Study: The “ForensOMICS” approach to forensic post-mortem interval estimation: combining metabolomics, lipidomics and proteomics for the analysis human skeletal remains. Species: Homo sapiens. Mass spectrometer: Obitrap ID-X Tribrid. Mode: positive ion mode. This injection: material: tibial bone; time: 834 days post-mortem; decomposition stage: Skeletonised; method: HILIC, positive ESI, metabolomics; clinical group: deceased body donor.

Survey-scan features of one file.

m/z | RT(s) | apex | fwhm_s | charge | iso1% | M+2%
754.4404 | 188 | 5.5e4 | 6 | - | - | -
108.0440 | 188 | 5.4e4 | 8 | - | - | -
247.1756 | 188 | 5.2e4 | 3 | - | - | -
184.1074 | 189 | 2.2e5 | 5 | - | - | -
269.1235 | 189 | 2.1e5 | 5 | - | - | -
430.2639 | 189 | 9.0e4 | 7 | - | - | -
474.2898 | 189 | 6.9e4 | 8 | - | - | -
287.1105 | 189 | 6.6e4 | 5 | - | - | -
225.1590 | 189 | 6.1e4 | 9 | - | - | -
266.1125 | 189 | 5.8e4 | 5 | - | - | -
292.2109 | 189 | 5.1e4 | 5 | - | - | -
265.1286 | 189 | 1.9e5 | 5 | - | - | -
142.0494 | 189 | 1.2e5 | 4 | - | - | -
213.1703 | 189 | 8.9e4 | 2 | - | - | -
408.2511 | 189 | 6.2e4 | 5 | - | - | -
149.0228 | 189 | 6.0e4 | 55 | - | - | -
198.0866 | 190 | 7.8e4 | 5 | - | - | -
144.0650 | 190 | 6.9e4 | 6 | - | - | -
178.1220 | 190 | 6.9e4 | 8 | - | - | -
496.3031 | 190 | 5.4e4 | 7 | - | - | -
196.0962 | 190 | 7.9e4 | 4 | - | - | -
226.0815 | 190 | 6.6e4 | 4 | - | - | -
130.1334 | 191 | 1.6e5 | 4 | - | - | -
314.1701 | 191 | 1.5e5 | 5 | - | - | -
128.0701 | 191 | 1.3e5 | 7 | - | - | -
302.1337 | 191 | 1.2e5 | 5 | - | - | -
240.1335 | 191 | 1.1e5 | 6 | - | - | -
127.0497 | 191 | 1.1e5 | 10 | - | - | -
211.1435 | 191 | 7.8e4 | 5 | - | - | -
287.1704 | 191 | 7.3e4 | 8 | - | - | -
209.0914 | 191 | 6.4e4 | 6 | - | - | -
215.1019 | 191 | 5.2e4 | 3 | - | - | -
239.1382 | 191 | 5.1e4 | 6 | - | - | -
128.1429 | 192 | 1.4e5 | 4 | - | - | -
286.1752 | 192 | 5.3e4 | 3 | - | - | -
358.2066 | 193 | 3.0e5 | 5 | 1 | 15 | -
132.1014 | 193 | 2.8e5 | 3 | - | - | -
229.1539 | 193 | 1.3e5 | 3 | - | - | -
385.2074 | 193 | 1.1e5 | 7 | - | - | -
115.1225 | 193 | 9.8e4 | 3 | - | - | -
121.9657 | 193 | 6.9e4 | 20 | - | - | -
328.1857 | 193 | 6.2e4 | 5 | - | - | -
331.1490 | 193 | 6.0e4 | 4 | - | - | -
328.1493 | 193 | 5.4e4 | 4 | - | - | -
270.2167 | 194 | 1.4e5 | 4 | - | - | -
227.2111 | 194 | 1.3e5 | 4 | - | - | -
341.1803 | 194 | 1.2e5 | 6 | - | - | -
171.1123 | 194 | 6.1e4 | 5 | - | - | -
148.1116 | 194 | 1.4e5 | 4 | - | - | -
122.0960 | 194 | 1.2e5 | 4 | - | - | -
202.1795 | 194 | 1.0e5 | 4 | - | - | -
228.1335 | 195 | 1.5e5 | 5 | - | - | -
187.1071 | 195 | 9.0e4 | 5 | - | - | -
564.2649 | 195 | 8.2e4 | 4 | 1 | 24 | -
243.1807 | 195 | 7.0e4 | 4 | - | - | -
209.1388 | 195 | 5.6e4 | 4 | - | - | -
140.0701 | 196 | 1.1e5 | 5 | - | - | -
204.0860 | 196 | 8.8e4 | 8 | - | - | -
336.1656 | 196 | 7.4e4 | 5 | - | - | -
236.0999 | 196 | 7.3e4 | 5 | - | - | -
112.0752 | 196 | 6.0e4 | 8 | - | - | -
142.1222 | 196 | 1.3e5 | 4 | - | - | -
196.1074 | 196 | 1.1e5 | 6 | - | - | -
241.1287 | 196 | 8.1e4 | 21 | - | - | -
137.1068 | 197 | 1.8e5 | 4 | - | - | -
297.1536 | 197 | 1.5e5 | 6 | - | - | -
159.0911 | 197 | 6.7e4 | 6 | - | - | -
475.2178 | 197 | 5.7e4 | 6 | - | - | -
314.1800 | 198 | 1.2e5 | 6 | - | - | -
154.0680 | 198 | 5.3e4 | 3 | - | - | -
118.1222 | 199 | 2.9e5 | 4 | - | - | -
190.0969 | 199 | 1.6e5 | 4 | - | - | -
419.3149 | 199 | 1.4e5 | 18 | - | - | -
131.0810 | 199 | 7.5e4 | 5 | - | - | -
156.1126 | 199 | 2.5e5 | 4 | - | - | -
306.1439 | 199 | 9.3e4 | 5 | - | - | -
299.1704 | 199 | 8.5e4 | 6 | - | - | -
143.0810 | 199 | 8.0e4 | 5 | - | - | -
312.1544 | 199 | 7.7e4 | 4 | - | - | -
171.0758 | 199 | 7.0e4 | 11 | - | - | -
129.0654 | 199 | 6.9e4 | 8 | - | - | -
149.1068 | 199 | 5.8e4 | 5 | - | - | -
546.4867 | 199 | 5.7e4 | 4 | - | - | -
178.0776 | 200 | 2.1e5 | 5 | - | - | -
418.1441 | 200 | 1.5e5 | 5 | - | - | -
578.1874 | 200 | 1.5e5 | 8 | - | - | -
201.9751 | 200 | 1.2e5 | 17 | - | - | -
134.0959 | 200 | 1.1e5 | 4 | - | - | -
258.0995 | 200 | 1.1e5 | 6 | - | - | -
282.1438 | 200 | 9.3e4 | 5 | - | - | -
240.2313 | 200 | 7.7e4 | 5 | - | - | -
618.1985 | 200 | 6.1e4 | 9 | - | - | -
338.1216 | 200 | 5.9e4 | 6 | - | - | -
538.1765 | 200 | 5.7e4 | 6 | - | - | -
203.9705 | 200 | 5.2e4 | 12 | - | - | -
498.1658 | 200 | 5.0e4 | 8 | - | - | -
276.1068 | 201 | 1.1e5 | 5 | - | - | -
159.1122 | 201 | 1.0e5 | 5 | - | - | -
144.1014 | 201 | 6.3e4 | 6 | - | - | -
253.1273 | 201 | 2.8e5 | 5 | 1 | 11 | -
185.0914 | 201 | 1.6e5 | 9 | - | - | -
111.0912 | 201 | 1.2e5 | 8 | - | - | -
327.1652 | 201 | 1.0e5 | 5 | - | - | -
231.1696 | 201 | 7.6e4 | 5 | - | - | -
270.1536 | 201 | 5.2e4 | 5 | - | - | -
355.1605 | 202 | 2.0e5 | 5 | - | - | -
313.1859 | 202 | 6.6e4 | 5 | - | - | -
226.1179 | 202 | 6.6e4 | 9 | - | - | -
257.1122 | 202 | 5.9e4 | 3 | - | - | -
339.1655 | 202 | 5.9e4 | 8 | - | - | -
612.4246 | 202 | 5.2e4 | 12 | 3 | 89 | -
397.2074 | 203 | 2.1e5 | 4 | - | - | -
128.0701 | 203 | 1.2e5 | 5 | - | - | -
455.2604 | 203 | 1.1e5 | 6 | - | - | -
287.1705 | 203 | 1.1e5 | 4 | - | - | -
384.2238 | 203 | 8.9e4 | 7 | - | - | -
332.2283 | 203 | 8.8e4 | 3 | - | - | -
464.3726 | 203 | 7.7e4 | 3 | - | - | -
442.2653 | 203 | 5.9e4 | 4 | - | - | -
298.1852 | 203 | 1.8e5 | 5 | - | - | -
209.1013 | 203 | 9.9e4 | 5 | - | - | -
170.1282 | 203 | 6.3e4 | 5 | - | - | -
309.1526 | 203 | 6.0e4 | 2 | - | - | -
335.1698 | 203 | 5.5e4 | 7 | - | - | -
270.1439 | 204 | 1.1e5 | 8 | - | - | -
231.0831 | 204 | 9.9e4 | 5 | - | - | -
254.1589 | 204 | 9.8e4 | 4 | - | - | -
286.1864 | 204 | 7.1e4 | 3 | - | - | -
275.1093 | 204 | 6.6e4 | 5 | - | - | -
273.1912 | 204 | 6.1e4 | 5 | - | - | -
115.0861 | 205 | 2.9e5 | 5 | - | - | -
250.1155 | 205 | 1.4e5 | 5 | - | - | -
116.1065 | 205 | 8.5e4 | 9 | - | - | -
690.9943 | 205 | 6.0e4 | 18 | - | - | -
572.9322 | 205 | 5.8e4 | 9 | - | - | -
272.1596 | 207 | 2.1e5 | 5 | - | - | -
131.0810 | 207 | 1.0e5 | 6 | - | - | -
328.1493 | 207 | 9.2e4 | 6 | - | - | -
229.1651 | 207 | 7.3e4 | 6 | - | - | -
627.4343 | 207 | 5.0e4 | 16 | - | - | -
859.1005 | 207 | 4.9e4 | 5 | - | - | -
174.1231 | 207 | 1.6e5 | 5 | - | - | -
471.7946 | 207 | 8.0e4 | 22 | - | - | -
243.1330 | 207 | 7.2e4 | 6 | - | - | -
184.1074 | 207 | 7.1e4 | 7 | - | - | -
255.1330 | 207 | 5.2e4 | 6 | - | - | -
453.7842 | 207 | 5.0e4 | 9 | - | - | -
494.8106 | 208 | 1.5e5 | 14 | 1 | 21 | -
294.1417 | 208 | 1.2e5 | 5 | - | - | -
171.0758 | 208 | 8.0e4 | 5 | - | - | -
142.0969 | 208 | 7.8e4 | 5 | - | - | -
598.0837 | 208 | 6.1e4 | 36 | - | - | -
655.8787 | 208 | 6.1e4 | 3 | - | - | -
210.0842 | 209 | 2.2e5 | 5 | - | - | -
114.0545 | 209 | 1.2e5 | 6 | - | - | -
453.3428 | 209 | 1.1e5 | 5 | 1 | 24 | -
170.0917 | 209 | 6.7e4 | 5 | - | - | -
238.1177 | 209 | 6.6e4 | 9 | - | - | -
152.0813 | 209 | 6.5e4 | 6 | - | - | -
888.1085 | 209 | 5.5e4 | 13 | - | - | -
554.8312 | 209 | 4.9e4 | 3 | - | - | -
213.1226 | 209 | 2.7e5 | 10 | - | - | -
129.1017 | 209 | 2.1e5 | 5 | - | - | -
177.0764 | 209 | 2.0e5 | 6 | - | - | -
102.0545 | 209 | 1.9e5 | 5 | - | - | -
229.0982 | 209 | 1.5e5 | 3 | - | - | -
756.5321 | 209 | 1.2e5 | 15 | - | - | -
638.9710 | 209 | 1.0e5 | 12 | - | - | -
155.0809 | 209 | 9.7e4 | 5 | - | - | -
254.1490 | 209 | 7.5e4 | 6 | - | - | -
596.3759 | 209 | 5.8e4 | 6 | - | - | -
337.1859 | 209 | 5.6e4 | 5 | - | - | -
194.0893 | 209 | 5.1e4 | 5 | - | - | -
280.1279 | 209 | 5.0e4 | 6 | - | - | -
384.1874 | 209 | 5.0e4 | 5 | - | - | -
282.1438 | 210 | 2.1e5 | 5 | 1 | 14 | -
528.3125 | 210 | 6.4e4 | 6 | - | - | -
138.0656 | 211 | 1.5e5 | 5 | - | - | -
311.1339 | 211 | 1.0e5 | 5 | - | - | -
302.1336 | 211 | 7.5e4 | 6 | - | - | -
156.1377 | 211 | 1.2e5 | 6 | - | - | -
243.1442 | 211 | 5.1e4 | 6 | - | - | -
269.1274 | 212 | 2.0e5 | 5 | 1 | 22 | -
273.1548 | 213 | 1.3e5 | 6 | - | - | -
318.2125 | 213 | 9.9e4 | 5 | - | - | -
140.0813 | 213 | 6.1e4 | 6 | - | - | -
540.3290 | 213 | 6.0e4 | 11 | - | - | -
386.2388 | 213 | 5.4e4 | 5 | - | - | -
295.1367 | 214 | 2.0e5 | 7 | - | - | -
140.0701 | 214 | 8.2e4 | 9 | - | - | -
398.2028 | 215 | 9.5e4 | 5 | - | - | -
311.1704 | 215 | 6.0e4 | 6 | - | - | -
518.3158 | 215 | 5.2e4 | 14 | - | - | -
172.1075 | 216 | 1.1e5 | 5 | - | - | -
210.0801 | 216 | 8.6e4 | 5 | - | - | -
206.1744 | 216 | 7.7e4 | 5 | - | - | -
562.3414 | 216 | 7.8e4 | 12 | - | - | -
215.1019 | 217 | 6.9e4 | 7 | - | - | -
246.1692 | 217 | 1.1e5 | 9 | - | - | -
251.0995 | 217 | 6.6e4 | 5 | - | - | -
237.0838 | 217 | 5.4e4 | 5 | - | - | -
114.1021 | 218 | 2.5e5 | 5 | - | - | -
281.1235 | 218 | 1.5e5 | 5 | - | - | -
604.5030 | 218 | 1.1e5 | 5 | 1 | 30 | -
229.1175 | 218 | 9.9e4 | 6 | - | - | -
186.0754 | 218 | 9.2e4 | 7 | - | - | -
584.3546 | 218 | 8.9e4 | 11 | 2 | 52 | -
357.2238 | 218 | 7.5e4 | 8 | - | - | -
651.4540 | 218 | 6.8e4 | 11 | - | - | -
212.1387 | 218 | 5.6e4 | 5 | - | - | -
540.8304 | 218 | 4.9e4 | 11 | - | - | -
299.1704 | 218 | 1.8e5 | 8 | 1 | 14 | -
321.1524 | 218 | 1.3e5 | 8 | - | - | -
217.1539 | 218 | 6.9e4 | 6 | - | - | -
880.6126 | 218 | 5.3e4 | 19 | - | - | -
105.0695 | 219 | 3.5e5 | 5 | 1 | 9 | -
135.0912 | 219 | 2.3e5 | 5 | - | - | -
268.1283 | 219 | 1.8e5 | 6 | - | - | -
122.0959 | 219 | 1.6e5 | 5 | - | - | -
290.1102 | 219 | 1.3e5 | 5 | - | - | -
226.0678 | 219 | 8.8e4 | 7 | - | - | -
134.0959 | 219 | 5.5e4 | 13 | - | - | -
281.1597 | 219 | 5.3e4 | 5 | - | - | -
264.1797 | 220 | 1.6e5 | 6 | - | - | -
573.8482 | 220 | 1.2e5 | 5 | - | - | -
606.8693 | 220 | 5.1e4 | 12 | - | - | -
513.8162 | 220 | 1.5e5 | 6 | - | - | -
188.1275 | 220 | 1.2e5 | 5 | - | - | -
179.1173 | 220 | 5.3e4 | 9 | - | - | -
628.3812 | 221 | 1.1e5 | 11 | 2 | 61 | -
300.1544 | 221 | 1.0e5 | 7 | - | - | -
555.8537 | 221 | 5.8e4 | 14 | - | - | -
322.1366 | 221 | 5.6e4 | 7 | - | - | -
205.9613 | 221 | 5.6e4 | 4 | - | - | -
511.8245 | 221 | 4.8e4 | 9 | - | - | -
141.0653 | 221 | 1.8e5 | 5 | - | - | -
116.0701 | 222 | 3.4e5 | 4 | - | - | -
369.2492 | 222 | 5.3e4 | 8 | - | - | -
285.1548 | 223 | 1.2e5 | 6 | - | - | -
650.3941 | 223 | 7.2e4 | 17 | 2 | 62 | -
266.1107 | 223 | 6.5e4 | 6 | - | - | -
307.1368 | 223 | 6.2e4 | 7 | - | - | -
343.2079 | 223 | 4.9e4 | 7 | - | - | -
254.1125 | 223 | 9.0e4 | 7 | - | - | -
606.3679 | 223 | 7.4e4 | 14 | - | - | -
252.0946 | 224 | 1.3e5 | 5 | - | - | -
269.1123 | 224 | 1.2e5 | 4 | - | - | -
167.0810 | 224 | 7.4e4 | 5 | - | - | -
155.0810 | 224 | 5.3e4 | 6 | - | - | -
508.9929 | 224 | 4.9e4 | 10 | - | - | -
286.1388 | 225 | 1.3e5 | 6 | - | - | -
308.1207 | 225 | 1.1e5 | 6 | - | - | -
128.0701 | 225 | 1.1e5 | 5 | - | - | -
328.2655 | 225 | 5.3e4 | 6 | - | - | -
241.1288 | 226 | 4.9e4 | 6 | - | - | -
240.1335 | 226 | 1.7e5 | 10 | - | - | -
217.0966 | 226 | 1.4e5 | 4 | - | - | -
256.1286 | 226 | 1.1e5 | 6 | - | - | -
672.4077 | 226 | 9.9e4 | 4 | - | - | -
637.1131 | 226 | 7.8e4 | 2 | - | - | -
694.4201 | 226 | 7.7e4 | 7 | - | - | -
242.1127 | 226 | 7.4e4 | 26 | - | - | -
298.1754 | 226 | 6.5e4 | 5 | - | - | -
262.1155 | 226 | 6.3e4 | 9 | - | - | -
169.1330 | 226 | 6.0e4 | 11 | - | - | -
240.0972 | 226 | 5.8e4 | 4 | - | - | -
383.2284 | 226 | 5.3e4 | 5 | - | - | -
667.3072 | 228 | 6.6e4 | 6 | - | - | -
143.0811 | 228 | 6.0e4 | 5 | - | - | -
184.1075 | 229 | 3.5e5 | 6 | 1 | 9 | -
198.0789 | 229 | 3.2e5 | 4 | - | - | -
166.0970 | 229 | 1.2e5 | 6 | - | - | -
858.5991 | 229 | 8.7e4 | 12 | - | - | -
627.4345 | 229 | 5.2e4 | 8 | - | - | -
186.1232 | 230 | 5.8e4 | 6 | - | - | -
904.6903 | 231 | 3.3e5 | 5 | 1 | 38 | -
344.2272 | 231 | 3.3e5 | 39 | - | - | -
799.5542 | 231 | 3.0e5 | 2 | 2 | 64 | -
326.3771 | 231 | 2.7e5 | 14 | - | - | -
370.2080 | 231 | 2.7e5 | 7 | - | - | -
948.7162 | 231 | 2.7e5 | 12 | - | - | -
513.8871 | 231 | 2.6e5 | 2 | - | - | -
665.4176 | 231 | 2.4e5 | 6 | - | - | -
770.5476 | 231 | 2.4e5 | 18 | - | - | -
835.5837 | 231 | 2.4e5 | 15 | 2 | 109 | -
816.6382 | 231 | 2.3e5 | 13 | 1 | 45 | -
621.3911 | 231 | 2.2e5 | 6 | - | - | -
652.4098 | 231 | 2.1e5 | 5 | - | - | -
640.5340 | 231 | 2.0e5 | 5 | - | - | -
879.6088 | 231 | 1.9e5 | 5 | - | - | -
821.5674 | 231 | 1.8e5 | 3 | 1 | 49 | -
772.6122 | 231 | 1.8e5 | 14 | 1 | 52 | -
482.4040 | 231 | 1.8e5 | 12 | 1 | 30 | -
483.3754 | 231 | 1.7e5 | 18 | - | - | -
832.6331 | 231 | 1.7e5 | 12 | - | - | -
304.2989 | 231 | 1.7e5 | 48 | 1 | 35 | -
508.3243 | 231 | 1.6e5 | 12 | - | - | -
555.3517 | 231 | 1.6e5 | 5 | - | - | -
684.5602 | 231 | 1.6e5 | 7 | - | - | -
563.7355 | 231 | 1.6e5 | 3 | - | - | -
964.7117 | 231 | 1.6e5 | 2 | 1 | 39 | -
506.2594 | 231 | 1.6e5 | 5 | - | - | -
876.6587 | 231 | 1.5e5 | 14 | - | - | -
643.9059 | 231 | 1.5e5 | 18 | 2 | 59 | -
844.0823 | 231 | 1.5e5 | 2 | - | - | -
788.6070 | 231 | 1.5e5 | 9 | 1 | 36 | -
578.4121 | 231 | 1.4e5 | 2 | - | - | -
577.3649 | 231 | 1.4e5 | 5 | - | - | -
721.5049 | 231 | 1.4e5 | 12 | 1 | 51 | -
656.5294 | 231 | 1.4e5 | 2 | - | - | -
553.7235 | 231 | 1.4e5 | 5 | 3 | 92 | -
477.3088 | 231 | 1.4e5 | 18 | - | - | -
469.3599 | 231 | 1.3e5 | 2 | 2 | 30 | -
660.9843 | 231 | 1.3e5 | 7 | - | - | -
727.0232 | 231 | 1.3e5 | 5 | - | - | -
353.1811 | 231 | 1.3e5 | 9 | - | - | -
797.4954 | 231 | 1.3e5 | 7 | 1 | 47 | -
424.3624 | 231 | 1.3e5 | 2 | - | - | -
496.4194 | 231 | 1.3e5 | 2 | - | - | -
512.4145 | 231 | 1.3e5 | 2 | - | - | -
612.5026 | 231 | 1.2e5 | 3 | - | - | -
433.2827 | 231 | 1.2e5 | 14 | - | - | -
464.2981 | 231 | 1.2e5 | 3 | - | - | -
861.6678 | 231 | 1.2e5 | 12 | - | - | -
242.1491 | 231 | 1.2e5 | 5 | - | - | -
819.5084 | 231 | 1.1e5 | 2 | - | - | -
945.6484 | 231 | 1.1e5 | 2 | - | - | -
597.7493 | 231 | 1.1e5 | 7 | - | - | -
570.4557 | 231 | 1.1e5 | 16 | - | - | -
636.7783 | 231 | 1.0e5 | 7 | - | - | -
901.6224 | 231 | 1.0e5 | 13 | 2 | 103 | -
778.5451 | 231 | 1.0e5 | 14 | - | - | -
552.4820 | 231 | 1.0e5 | 10 | - | - | -
593.0866 | 231 | 1.0e5 | 4 | - | - | -
708.5099 | 231 | 1.0e5 | 4 | - | - | -
467.3002 | 231 | 9.6e4 | 15 | - | - | -
599.8798 | 231 | 9.3e4 | 18 | 2 | 44 | -
611.3859 | 231 | 9.0e4 | 3 | - | - | -
609.3858 | 231 | 9.0e4 | 2 | - | - | -
568.4765 | 231 | 8.9e4 | 12 | - | - | -
568.3986 | 231 | 8.8e4 | 22 | - | - | -
716.4341 | 231 | 8.8e4 | 13 | - | - | -
584.3546 | 231 | 8.8e4 | 3 | - | - | -
511.8271 | 231 | 8.6e4 | 2 | - | - | -
804.4866 | 231 | 8.6e4 | 10 | - | - | -
214.1179 | 231 | 8.1e4 | 6 | - | - | -
144.1014 | 231 | 8.1e4 | 7 | - | - | -
394.3519 | 231 | 8.0e4 | 23 | - | - | -
452.3937 | 231 | 7.6e4 | 15 | - | - | -
489.8152 | 231 | 7.6e4 | 3 | - | - | -
842.0230 | 231 | 7.6e4 | 4 | - | - | -
760.4602 | 231 | 7.6e4 | 9 | - | - | -
866.0959 | 231 | 7.6e4 | 8 | - | - | -
428.2613 | 231 | 7.5e4 | 2 | - | - | -
254.1491 | 231 | 7.4e4 | 7 | - | - | -
506.3913 | 231 | 7.4e4 | 13 | - | - | -
612.4247 | 231 | 7.3e4 | 9 | - | - | -
341.1812 | 231 | 6.6e4 | 5 | - | - | -
518.3157 | 231 | 6.4e4 | 4 | - | - | -
426.2341 | 231 | 6.4e4 | 5 | - | - | -
848.5125 | 231 | 6.2e4 | 39 | - | - | -
887.6069 | 231 | 6.2e4 | 14 | - | - | -
527.4336 | 231 | 6.1e4 | 6 | - | - | -
236.1000 | 231 | 6.1e4 | 6 | - | - | -
658.5080 | 231 | 6.0e4 | 3 | - | - | -
243.1444 | 231 | 5.9e4 | 6 | - | - | -
393.2092 | 231 | 5.9e4 | 12 | - | - | -
174.0690 | 231 | 5.9e4 | 5 | - | - | -
380.3367 | 231 | 5.8e4 | 7 | - | - | -
238.1177 | 231 | 5.8e4 | 11 | - | - | -
735.0208 | 231 | 5.8e4 | 3 | - | - | -
583.7430 | 231 | 5.6e4 | 10 | - | - | -
776.4838 | 231 | 5.5e4 | 6 | - | - | -
738.4471 | 231 | 5.3e4 | 5 | - | - | -
757.0333 | 231 | 5.3e4 | 6 | - | - | -
338.1811 | 231 | 5.1e4 | 14 | - | - | -
355.1605 | 231 | 5.1e4 | 10 | - | - | -
415.2655 | 231 | 5.0e4 | 7 | - | - | -
519.0413 | 231 | 5.0e4 | 5 | 3 | 135 | -
173.4600 | 232 | 1.5e5 | 3 | - | - | -
296.1222 | 232 | 5.3e4 | 7 | - | - | -
113.1069 | 232 | 9.2e4 | 9 | - | - | -
508.9930 | 232 | 5.0e4 | 15 | - | - | -
270.1439 | 233 | 8.8e4 | 7 | - | - | -
244.1283 | 233 | 2.9e5 | 6 | - | - | -
243.1330 | 233 | 2.4e5 | 5 | 1 | 16 | -
290.1589 | 233 | 2.0e5 | 5 | - | - | -
266.1102 | 233 | 1.9e5 | 5 | - | - | -
392.1900 | 233 | 1.9e5 | 10 | - | - | -
607.4274 | 233 | 1.5e5 | 6 | - | - | -
621.7684 | 233 | 1.2e5 | 9 | - | - | -
524.7073 | 233 | 1.1e5 | 7 | - | - | -
309.1526 | 233 | 9.4e4 | 7 | - | - | -
343.1968 | 233 | 9.0e4 | 6 | - | - | -
337.1472 | 233 | 8.9e4 | 5 | - | - | -
229.1175 | 233 | 8.4e4 | 9 | - | - | -
455.2606 | 233 | 8.1e4 | 6 | - | - | -
251.0994 | 233 | 8.0e4 | 9 | - | - | -
597.5111 | 233 | 7.3e4 | 6 | - | - | -
553.0187 | 233 | 7.2e4 | 11 | - | - | -
